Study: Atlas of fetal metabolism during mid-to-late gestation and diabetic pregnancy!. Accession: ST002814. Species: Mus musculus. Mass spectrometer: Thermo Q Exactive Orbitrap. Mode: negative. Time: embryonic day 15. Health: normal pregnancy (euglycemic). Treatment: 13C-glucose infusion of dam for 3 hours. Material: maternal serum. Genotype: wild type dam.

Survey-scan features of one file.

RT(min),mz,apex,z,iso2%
6.85,225.0640,2.6e5,-,-
6.85,287.0720,2.6e5,-,-
6.85,294.0857,2.6e5,-,-
6.85,96.9576,2.6e5,-,-
6.85,157.0150,2.4e5,-,-
6.85,157.0282,2.4e5,-,-
6.85,324.0959,2.2e5,-,-
6.85,295.0987,2.2e5,-,-
6.85,199.0360,2.1e5,-,-
6.85,364.0325,1.9e5,-,-
6.85,98.9723,1.8e5,-,-
6.85,289.9959,1.8e5,-,-
6.85,96.9708,1.7e5,-,-
6.85,132.0559,1.7e5,-,-
6.85,335.0260,1.6e5,-,-
6.85,174.8272,1.5e5,-,-
6.85,349.0314,1.4e5,-,-
6.85,190.0496,1.3e5,-,-
6.85,236.1126,1.3e5,-,-
6.85,365.0456,1.3e5,-,-
6.85,333.0279,1.3e5,-,-
6.85,157.0487,1.2e5,-,-
6.85,291.0824,1.2e5,-,-
6.85,288.0750,1.2e5,-,-
6.85,214.0474,1.2e5,-,-
6.85,273.0999,1.2e5,-,-
6.85,181.0271,1.2e5,-,-
6.85,152.8820,1.1e5,-,-
6.85,290.9895,1.1e5,-,-
6.85,367.0420,1.0e5,-,-
6.85,134.8929,1.0e5,-,-
6.85,98.9543,8.7e4,-,-
6.85,222.0641,8.5e4,-,-
6.85,235.0444,8.3e4,-,-
6.85,190.0342,8.2e4,-,-
6.85,320.0911,7.6e4,-,-
6.85,188.0914,7.4e4,-,-
6.85,162.8372,7.1e4,-,-
6.85,220.0675,7.0e4,-,-
6.85,306.0112,6.3e4,-,-
6.85,120.0108,6.1e4,-,-
6.90,209.0287,5.7e5,-,-
6.90,344.0729,4.8e5,-,-
6.90,158.0320,4.3e5,-,-
6.90,351.0557,3.6e5,-,-
6.90,257.0533,3.5e5,1,-
6.90,97.0026,3.2e5,-,-
6.90,319.0047,2.7e5,-,-
6.90,218.9394,2.2e5,-,-
6.90,326.0631,2.1e5,-,-
6.90,338.0608,2.1e5,-,-
6.90,444.1658,2.1e5,-,-
6.90,263.0735,2.0e5,-,-
6.90,321.0809,1.9e5,-,-
6.90,72.9415,1.9e5,-,-
6.90,140.0084,1.8e5,-,-
6.90,285.0603,1.8e5,-,-
6.90,189.0865,1.6e5,-,-
6.90,176.0080,1.5e5,-,-
6.90,311.1071,1.5e5,-,-
6.90,220.9363,1.3e5,-,-
6.90,353.0527,1.3e5,-,-
6.90,226.0110,1.3e5,-,-
6.90,321.0010,1.3e5,-,-
6.90,242.0964,1.1e5,-,-
6.90,388.0223,1.0e5,-,-
6.90,206.0476,1.0e5,-,-
6.90,150.8849,9.4e4,-,-
6.90,194.0088,9.4e4,-,-
6.90,373.0747,8.9e4,-,-
6.90,160.8404,8.1e4,-,-
6.90,216.0862,5.3e4,-,-
6.90,112.9840,5.0e4,-,-
6.94,299.0229,5.8e5,-,-
6.94,275.0527,5.8e5,1,32
6.94,195.1195,5.6e5,-,-
6.94,298.1129,5.6e5,-,-
6.94,92.9264,5.4e5,-,-
6.94,262.9855,3.6e5,-,-
6.94,263.9892,3.5e5,-,-
6.94,157.0563,3.4e5,-,-
6.94,96.9785,3.4e5,-,-
6.94,96.9424,3.2e5,-,-
6.94,261.9909,3.0e5,-,-
6.94,96.9932,2.8e5,-,-
6.94,265.9957,2.7e5,-,-
6.94,185.0108,2.7e5,-,-
6.94,147.0394,2.6e5,-,-
6.94,306.0987,2.4e5,-,-
6.94,72.0075,2.3e5,-,-
6.94,96.9715,1.9e5,-,-
6.94,321.0965,1.9e5,-,-
6.94,216.9914,1.5e5,-,-
6.94,325.0250,1.5e5,-,-
6.94,298.0270,1.3e5,-,-
6.94,233.0766,1.2e5,-,-
6.94,98.9388,1.2e5,-,-
6.94,189.0752,1.1e5,-,-
6.94,312.1189,1.1e5,-,-
6.94,98.9911,1.0e5,-,-
6.94,108.9003,1.0e5,-,-
6.94,139.9828,9.9e4,-,-
6.94,96.9814,9.7e4,-,-
6.94,221.0736,8.8e4,-,-
6.94,96.9552,8.7e4,-,-
6.94,96.9204,8.1e4,-,-
6.94,102.0180,7.6e4,-,-
6.94,150.0481,7.4e4,-,-
7.00,322.0930,5.6e5,1,-
7.00,276.9738,5.2e5,-,-
7.00,215.1146,4.9e5,-,-
7.00,221.0875,4.0e5,-,-
7.00,274.9759,3.7e5,-,-
7.00,195.0675,3.5e5,-,-
7.00,221.0628,3.2e5,-,-
7.00,221.1378,3.1e5,-,-
7.00,133.0504,2.9e5,-,-
7.00,263.9975,2.7e5,-,-
7.00,118.0830,2.4e5,-,-
7.00,195.0334,2.4e5,-,-
7.00,195.0291,2.2e5,-,-
7.00,217.0635,1.9e5,-,-
7.00,196.1253,1.8e5,-,-
7.00,118.0364,1.5e5,-,-
7.00,161.0074,1.4e5,-,-
7.00,217.1124,1.4e5,-,-
7.00,223.0850,1.4e5,-,-
7.00,72.9915,1.4e5,-,-
7.00,221.0658,1.2e5,-,-
7.00,186.0867,1.2e5,-,-
7.00,216.0694,1.1e5,-,-
7.00,223.1361,1.0e5,-,-
7.00,176.0549,9.6e4,-,-
7.00,255.0124,9.3e4,-,-
7.00,110.8973,8.3e4,-,-
7.00,304.0146,6.8e4,-,-
7.04,403.0520,4.9e5,-,-
7.04,402.1027,3.7e5,-,-
7.04,405.1130,2.9e5,-,-
7.04,212.0191,2.3e5,-,-
7.04,196.0628,2.0e5,-,-
7.04,205.0702,1.6e5,-,-
7.04,363.0777,1.6e5,-,-
7.04,361.0974,1.6e5,-,-
7.04,238.9854,9.3e4,-,-
7.04,380.1292,9.1e4,-,-
7.04,222.0564,9.1e4,-,-
7.04,140.0700,9.0e4,-,-
7.04,292.1023,9.0e4,-,-
7.04,215.0117,7.6e4,-,-
7.04,208.9845,6.9e4,-,-
7.04,284.2662,4.8e4,-,-
7.09,195.0570,6.4e5,-,-
7.09,386.1080,6.1e5,1,-
7.09,388.1233,6.0e5,-,-
7.09,369.0826,5.9e5,-,-
7.09,195.0878,3.4e5,-,-
7.09,75.0071,3.0e5,-,-
7.09,316.1134,2.8e5,-,-
7.09,115.0019,2.2e5,-,-
7.09,322.1335,2.0e5,-,-
7.09,378.1227,1.9e5,-,-
7.09,190.5326,1.8e5,-,-
7.09,392.1284,1.5e5,-,-
7.09,154.0810,1.2e5,-,-
7.09,312.1046,1.1e5,-,-
7.09,165.0620,8.3e4,-,-
7.09,387.1514,7.9e4,-,-
7.14,359.1079,4.6e5,-,-
7.14,215.0400,3.7e5,-,-
7.14,221.0135,3.0e5,-,-
7.14,91.0292,3.0e5,-,-
7.14,195.1247,2.4e5,-,-
7.14,221.0604,2.4e5,-,-
7.14,170.0555,1.9e5,-,-
7.14,345.1023,1.7e5,-,-
7.14,352.0916,1.6e5,-,-
7.14,190.0373,1.6e5,-,-
7.14,318.0401,1.3e5,-,-
7.14,155.0576,1.3e5,-,-
7.14,351.1221,1.2e5,-,-
7.14,395.1385,1.2e5,-,-
7.14,159.0647,1.0e5,-,-
7.14,302.1342,8.7e4,-,-
7.14,96.9757,8.3e4,-,-
7.14,277.0315,8.1e4,-,-
7.14,309.0055,5.1e4,-,-
7.20,282.0502,5.9e5,1,-
7.20,214.9472,5.5e5,-,-
7.20,214.9992,5.0e5,1,33
7.20,288.0841,5.0e5,-,-
7.20,334.1239,4.9e5,1,-
7.20,340.1438,3.7e5,-,-
7.20,181.9643,3.7e5,-,-
7.20,304.1330,2.6e5,-,-
7.20,215.1122,2.5e5,-,-
7.20,216.9431,2.0e5,-,-
7.20,281.0256,1.8e5,-,-
7.20,318.0941,1.6e5,-,-
7.20,293.0090,1.4e5,-,-
